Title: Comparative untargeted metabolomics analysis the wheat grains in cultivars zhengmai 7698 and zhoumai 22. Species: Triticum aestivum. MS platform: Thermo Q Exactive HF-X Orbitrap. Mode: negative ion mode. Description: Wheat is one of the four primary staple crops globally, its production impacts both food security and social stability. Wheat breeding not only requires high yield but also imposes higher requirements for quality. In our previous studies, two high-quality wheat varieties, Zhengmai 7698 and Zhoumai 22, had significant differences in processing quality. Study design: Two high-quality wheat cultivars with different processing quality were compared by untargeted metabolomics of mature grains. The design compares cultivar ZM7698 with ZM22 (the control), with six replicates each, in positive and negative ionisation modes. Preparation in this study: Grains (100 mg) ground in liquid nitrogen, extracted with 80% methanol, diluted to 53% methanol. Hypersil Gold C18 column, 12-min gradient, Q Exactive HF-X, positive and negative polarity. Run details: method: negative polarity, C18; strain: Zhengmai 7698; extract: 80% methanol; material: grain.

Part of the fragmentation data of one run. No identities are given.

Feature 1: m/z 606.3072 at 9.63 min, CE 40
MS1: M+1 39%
Product m/z: 110.975 129.990 224.850 245.128 300.997
RA: 999 90 87 78 521

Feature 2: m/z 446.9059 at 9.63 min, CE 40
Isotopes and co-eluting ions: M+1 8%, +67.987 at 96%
Product m/z: 116.070 118.966 146.960 163.075 174.955 214.179 214.214 214.246 225.010 242.943 279.237 282.256 300.971 301.010 310.935 378.301 379.307
RA: 263 45 390 90 999 56 173 31 76 535 64 48 33 46 64 251 45

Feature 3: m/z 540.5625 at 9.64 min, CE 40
Product m/z: 78.958 224.069 255.233 301.002 480.310
RA: 91 84 903 38 999

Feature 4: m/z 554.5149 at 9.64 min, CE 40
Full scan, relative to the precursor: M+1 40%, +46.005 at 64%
Product m/z: 89.875 123.852 225.223 237.223 254.250 255.234 267.233 279.926 280.265 296.259 298.275 300.997 310.276 518.493 522.489 554.516
RA: 24 25 47 60 100 191 192 29 95 189 228 170 227 29 42 999

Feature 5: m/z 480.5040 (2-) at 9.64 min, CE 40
Product m/z: 78.958 224.069 255.233
RA: 80 86 999

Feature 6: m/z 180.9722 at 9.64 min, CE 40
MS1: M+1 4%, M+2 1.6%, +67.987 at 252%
Product m/z: 89.023 112.984 149.008
RA: 31 999 32

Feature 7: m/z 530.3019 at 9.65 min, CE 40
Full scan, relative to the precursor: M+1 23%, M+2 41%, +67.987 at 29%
Product m/z: 57.019 65.952 78.959 168.044 224.072 255.233 260.149 300.962 301.005 355.866 480.310
RA: 36 33 129 47 79 999 38 82 192 37 971

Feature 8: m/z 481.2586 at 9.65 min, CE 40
Product m/z: 78.958 152.995 168.042 224.069 225.073 255.233 256.236 300.999
RA: 172 32 38 77 35 508 999 37

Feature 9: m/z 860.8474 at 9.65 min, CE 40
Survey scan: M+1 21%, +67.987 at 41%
Product m/z: 61.893 78.958 165.144 291.994 301.003 320.748 444.767 623.361 709.686
RA: 144 159 157 191 999 187 196 177 227

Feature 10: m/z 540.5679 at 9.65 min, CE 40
Product m/z: 78.958 224.069 255.233 480.310
RA: 88 76 917 999

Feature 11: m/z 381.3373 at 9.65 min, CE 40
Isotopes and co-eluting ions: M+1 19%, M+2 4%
Product m/z: 174.957 176.962 214.118 214.144 300.977 321.000 335.332 360.996 363.333 381.338
RA: 15 13 39 94 16 12 330 10 15 999

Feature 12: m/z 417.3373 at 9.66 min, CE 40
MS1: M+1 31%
Product m/z: 96.109 108.021 192.835 252.991 300.971 301.008 304.207 331.264 347.261 389.345 396.992 399.327 417.339
RA: 15 51 17 20 35 27 21 44 29 66 23 83 999

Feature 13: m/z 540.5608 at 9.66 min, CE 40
Product m/z: 78.958 216.890 224.069 255.233 480.310
RA: 107 62 74 891 999

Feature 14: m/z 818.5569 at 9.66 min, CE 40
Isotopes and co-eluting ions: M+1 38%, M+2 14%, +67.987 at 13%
Product m/z: 70.926 78.938 92.916 279.236 296.832 300.968 301.004 304.136 360.343 360.406 703.561
RA: 347 340 428 452 346 502 999 394 358 440 438

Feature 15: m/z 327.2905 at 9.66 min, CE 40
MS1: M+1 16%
Product m/z: 71.978 102.948 146.939 159.178 170.944 190.930 238.995 242.989 253.125 281.288 300.962 301.005 327.291
RA: 15 82 62 18 16 55 26 19 16 35 36 80 999

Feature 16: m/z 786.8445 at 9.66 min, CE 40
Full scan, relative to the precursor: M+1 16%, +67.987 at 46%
Product m/z: 78.958 204.107 300.965 301.013
RA: 519 468 837 999

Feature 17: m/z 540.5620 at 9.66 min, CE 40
Product m/z: 78.958 215.119 224.069 255.233 480.310
RA: 104 75 63 849 999

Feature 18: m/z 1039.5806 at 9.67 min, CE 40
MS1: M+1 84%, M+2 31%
Product m/z: 175.077 190.101 209.157 214.182 214.208 247.172 291.164 300.974 334.777 579.254 589.757 616.668 679.906 822.841 1039.581
RA: 189 298 88 253 999 201 290 224 83 89 80 97 88 86 693

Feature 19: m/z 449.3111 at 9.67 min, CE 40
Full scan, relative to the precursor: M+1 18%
Product m/z: 146.961 213.869 213.896 300.973 335.337 342.058 381.337
RA: 140 919 999 288 180 120 567

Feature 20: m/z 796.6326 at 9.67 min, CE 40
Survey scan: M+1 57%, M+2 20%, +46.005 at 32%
Product m/z: 59.013 91.949 214.070 301.004 348.955 432.221 451.026 514.418
RA: 133 64 999 192 65 70 71 67

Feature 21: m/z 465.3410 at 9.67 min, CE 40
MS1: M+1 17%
Product m/z: 213.898 214.032 214.070 214.109 214.141 217.903 300.958 301.004 323.170 337.185 377.993 397.331 444.998 465.341
RA: 34 81 182 47 28 28 23 31 38 180 28 176 44 999

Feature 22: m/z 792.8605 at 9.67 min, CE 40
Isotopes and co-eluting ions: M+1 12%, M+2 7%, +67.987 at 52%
Product m/z: 159.178 213.973 300.967 301.010
RA: 61 999 141 171

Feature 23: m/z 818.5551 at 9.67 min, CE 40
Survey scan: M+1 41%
Product m/z: 108.025 138.922 151.926 271.835 279.236 295.263 301.001 712.870 761.998
RA: 97 92 107 90 141 91 999 179 126

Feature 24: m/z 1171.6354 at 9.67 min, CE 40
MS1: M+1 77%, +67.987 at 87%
Product m/z: 112.986 167.873 301.000 652.230 710.633 739.968 859.593 1166.012
RA: 354 116 999 132 307 152 141 139

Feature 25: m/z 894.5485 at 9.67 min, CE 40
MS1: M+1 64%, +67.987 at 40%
Product m/z: 112.986 117.121 206.120 214.226 214.251 301.008 335.676 397.711 485.200 718.747
RA: 152 89 69 999 117 206 81 74 75 91

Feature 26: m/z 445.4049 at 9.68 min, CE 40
Product m/z: 81.033 104.953 112.985 123.045 172.943 240.932 241.218 281.219 281.252 300.989 384.991 396.744 425.010 445.410
RA: 29 138 32 125 34 64 41 24 105 158 30 24 26 999

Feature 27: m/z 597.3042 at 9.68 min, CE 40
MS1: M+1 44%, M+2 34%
Product m/z: 78.958 100.867 152.995 223.003 241.014 281.249 301.002 315.052 597.305
RA: 263 50 570 64 202 530 400 102 999

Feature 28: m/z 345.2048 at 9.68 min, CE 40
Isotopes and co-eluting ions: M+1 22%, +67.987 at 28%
Product m/z: 96.878 168.067 277.217 284.996 300.963 301.006 305.009 324.994 345.205
RA: 33 32 999 33 54 125 55 40 543

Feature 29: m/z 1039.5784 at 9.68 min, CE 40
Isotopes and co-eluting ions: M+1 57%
Product m/z: 78.017 81.069 162.105 175.077 190.102 217.173 217.199 247.173 287.292 291.165 300.984 656.561 880.496 1039.579
RA: 83 82 121 180 260 550 192 247 94 356 200 93 106 999

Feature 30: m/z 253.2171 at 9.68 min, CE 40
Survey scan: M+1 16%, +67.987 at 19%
Product m/z: 59.013 73.949 166.993 204.991 212.998 232.982 233.008 253.217
RA: 16 13 32 15 17 56 25 999

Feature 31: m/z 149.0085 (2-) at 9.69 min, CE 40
Product m/z: 52.520 62.409 65.319 71.804 77.449 77.747 120.501 149.009 164.190 214.953 214.974 272.963 293.549
RA: 80 124 72 74 71 67 74 507 87 123 999 81 74

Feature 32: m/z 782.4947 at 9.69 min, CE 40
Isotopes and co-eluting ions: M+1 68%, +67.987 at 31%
Product m/z: 56.922 78.958 119.144 152.996 164.930 177.036 255.237 279.235 300.999 352.258 463.299 709.496 714.521
RA: 138 180 179 156 148 159 383 334 999 165 147 356 205

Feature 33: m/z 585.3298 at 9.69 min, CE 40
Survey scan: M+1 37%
Product m/z: 89.024 142.976 152.972 159.084 161.065 174.957 187.023 300.957 301.005 346.260
RA: 93 64 62 999 66 130 67 64 194 66

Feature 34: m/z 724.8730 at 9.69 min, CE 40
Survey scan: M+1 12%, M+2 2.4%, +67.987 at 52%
Product m/z: 112.985 206.192 227.830 281.833 300.991 316.101 316.949 527.435 603.065 711.251
RA: 356 205 146 151 999 171 208 162 144 298

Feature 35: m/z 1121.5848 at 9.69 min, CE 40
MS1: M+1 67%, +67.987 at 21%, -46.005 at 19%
Product m/z: 112.985 119.140 131.155 168.143 217.938 300.990 521.348 522.911 631.326 647.317 697.854 893.337
RA: 193 140 148 183 999 316 157 166 164 158 191 175

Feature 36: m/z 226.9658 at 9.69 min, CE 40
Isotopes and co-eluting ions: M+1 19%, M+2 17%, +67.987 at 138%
Product m/z: 70.998 86.994 92.996 102.989 114.988 130.983 135.949 140.996 142.994 158.978 159.008 163.000 178.995 181.074 186.984 187.002 206.990 207.009 210.975
RA: 36 83 47 125 187 862 34 42 120 999 37 97 104 87 34 53 104 40 59

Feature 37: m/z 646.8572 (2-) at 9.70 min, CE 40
Product m/z: 89.876 110.592 149.182 152.995 301.002 332.989 425.233 466.504 471.151 492.343 710.652 710.778
RA: 131 147 144 276 999 157 155 166 137 174 344 155

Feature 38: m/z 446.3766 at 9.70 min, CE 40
Product m/z: 73.913 113.016 116.071 118.966 146.960 163.076 174.955 214.197 214.268 242.943 310.933 378.307
RA: 30 36 87 65 466 264 999 44 37 505 69 73

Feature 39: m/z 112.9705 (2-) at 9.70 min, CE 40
Product m/z: 64.630 77.465 78.267 92.323 135.839 191.661 211.849 220.597 220.634 221.658 221.680 221.707
RA: 423 375 445 393 485 416 411 709 457 999 749 384

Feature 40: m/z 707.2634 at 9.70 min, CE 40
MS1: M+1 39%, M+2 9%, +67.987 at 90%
Product m/z: 50.158 52.139 62.511 95.633 115.885 163.764 172.670 239.354 300.988 571.297
RA: 112 117 243 128 93 108 120 126 999 325

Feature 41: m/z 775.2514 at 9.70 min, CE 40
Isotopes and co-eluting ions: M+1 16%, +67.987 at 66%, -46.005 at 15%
Product m/z: 255.235 274.139 300.972 301.015 442.409 618.642 669.573 710.583 710.703
RA: 200 217 999 660 197 213 220 391 408

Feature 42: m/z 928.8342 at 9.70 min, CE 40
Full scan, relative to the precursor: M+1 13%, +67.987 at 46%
Product m/z: 202.951 300.980 331.015 439.278 495.926 602.887 727.174
RA: 379 999 411 444 463 447 399

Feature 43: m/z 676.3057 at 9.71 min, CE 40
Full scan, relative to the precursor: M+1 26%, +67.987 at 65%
Product m/z: 53.909 70.058 107.854 112.985 175.045 180.974 215.913 215.940 232.784 301.007
RA: 81 96 85 999 102 116 477 460 101 218

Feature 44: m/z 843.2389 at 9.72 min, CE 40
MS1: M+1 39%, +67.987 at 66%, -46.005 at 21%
Product m/z: 59.013 113.977 300.980 301.022 308.996 712.578 748.560
RA: 122 112 999 169 95 253 110

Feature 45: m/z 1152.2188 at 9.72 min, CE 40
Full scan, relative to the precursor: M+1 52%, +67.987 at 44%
Product m/z: 112.985 300.975 301.016 612.627 650.679 710.279 803.943 868.670
RA: 404 999 455 204 265 429 204 248

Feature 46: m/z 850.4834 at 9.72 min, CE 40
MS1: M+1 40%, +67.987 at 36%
Product m/z: 63.858 209.281 215.430 221.660 221.682 221.705 300.954 301.013
RA: 280 331 277 458 701 347 525 999

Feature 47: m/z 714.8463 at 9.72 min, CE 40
Product m/z: 78.958 152.995 216.214 216.240 255.233 279.233 300.987
RA: 331 417 45 68 999 107 34

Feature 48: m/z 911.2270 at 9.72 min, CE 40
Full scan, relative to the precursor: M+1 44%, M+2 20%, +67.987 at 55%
Product m/z: 67.911 75.002 300.972 301.016 479.159 633.275 710.641 710.772
RA: 193 161 999 528 175 176 216 410

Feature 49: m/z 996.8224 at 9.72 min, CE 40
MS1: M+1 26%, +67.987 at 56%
Product m/z: 300.964 301.006 358.360 704.951 710.016
RA: 342 999 173 176 432

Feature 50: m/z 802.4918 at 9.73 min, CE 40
Product m/z: 152.996 198.040 279.237 301.006 316.039 401.757 436.221 568.898 710.079
RA: 186 218 228 999 186 182 171 178 276

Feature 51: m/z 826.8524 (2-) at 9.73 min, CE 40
Product m/z: 213.773 213.799 277.217 279.233 281.248 300.989 766.540
RA: 136 30 43 999 62 48 810
